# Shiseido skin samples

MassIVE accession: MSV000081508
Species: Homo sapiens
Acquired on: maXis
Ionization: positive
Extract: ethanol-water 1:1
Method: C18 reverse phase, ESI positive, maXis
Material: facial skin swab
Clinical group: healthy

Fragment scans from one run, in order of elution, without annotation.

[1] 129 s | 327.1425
> 175.0553: 14.67
> 193.0626: 47.00
> 195.0616: 14.78
> 227.0642: 12.99
> 271.1571: 14.15
> 280.1667: 12.35
> 283.1714: 25.98
> 307.1356: 100.00
> 308.1370: 58.20
> 327.1393: 77.39

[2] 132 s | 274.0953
> 113.0259: 58.16
> 140.0524: 89.70
> 140.0951: 62.40
> 144.0657: 59.99
> 181.1219: 53.32
> 184.0577: 100.00
> 186.0712: 53.32
> 242.9101: 65.45
> 248.1798: 58.77
> 254.9552: 59.99

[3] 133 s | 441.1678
> 151.9778: 7.58
> 157.0830: 7.78
> 263.0786: 35.06
> 289.0968: 11.98
> 307.1037: 18.54
> 351.1396: 15.16
> 383.0862: 10.28
> 395.1574: 100.00
> 396.1696: 21.45
> 409.9783: 8.18

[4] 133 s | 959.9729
> 198.0794: 29.35
> 498.1637: 18.87
> 501.1220: 19.64
> 501.1564: 20.41
> 545.9415: 20.41
> 593.3542: 25.24
> 640.8077: 19.64
> 727.9059: 19.90
> 767.5189: 24.23
> 959.9689: 100.00

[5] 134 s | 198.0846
> 101.9475: 17.76
> 113.0366: 15.04
> 145.0514: 33.91
> 151.0378: 15.36
> 174.0031: 12.96
> 174.9748: 13.12
> 175.0335: 32.79
> 176.9795: 14.07
> 179.0696: 14.40
> 198.0828: 100.00

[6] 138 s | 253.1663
> 103.0755: 38.26
> 133.0842: 29.71
> 165.1158: 21.56
> 191.0707: 14.25
> 198.9273: 14.98
> 207.1201: 14.12
> 216.9451: 21.19
> 234.9528: 100.00
> 235.9525: 26.93
> 253.1663: 46.17

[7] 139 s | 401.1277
> 207.0542: 13.09
> 233.0709: 10.66
> 251.0806: 8.01
> 277.0938: 8.43
> 321.1265: 8.64
> 327.2018: 12.99
> 365.1495: 100.00
> 365.1918: 4.82
> 366.1548: 11.62
> 401.1282: 11.48

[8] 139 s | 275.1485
> 139.0763: 14.00
> 181.1210: 9.17
> 220.2165: 10.03
> 230.9293: 12.02
> 250.9408: 6.45
> 252.9651: 10.03
> 254.0653: 13.13
> 264.0784: 14.12
> 268.9476: 13.01
> 275.1480: 100.00

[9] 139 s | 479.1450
> 189.0418: 4.55
> 233.0699: 12.68
> 251.0790: 8.32
> 277.0939: 8.48
> 281.1010: 3.47
> 303.1082: 3.04
> 321.1243: 13.78
> 365.1477: 100.00
> 366.1504: 9.01
> 479.1427: 18.33

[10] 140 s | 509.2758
> 161.0635: 12.99
> 165.1033: 14.53
> 183.0795: 100.00
> 185.1297: 15.50
> 313.8126: 14.38
> 322.9150: 13.83
> 346.1829: 25.27
> 347.1838: 17.18
> 409.3729: 14.11
> 507.5052: 17.18

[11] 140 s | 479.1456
> 155.0883: 20.61
> 189.0527: 21.91
> 260.1144: 19.52
> 295.0811: 24.29
> 358.1102: 21.91
> 359.0181: 21.91
> 365.1483: 100.00
> 382.9457: 26.68
> 386.0188: 22.56
> 458.3808: 24.95

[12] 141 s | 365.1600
> 119.0862: 8.47
> 157.1076: 9.46
> 185.1284: 10.56
> 191.0249: 11.00
> 223.0689: 7.92
> 234.0995: 7.81
> 272.8872: 8.69
> 292.9098: 7.81
> 363.1620: 12.21
> 365.1572: 100.00
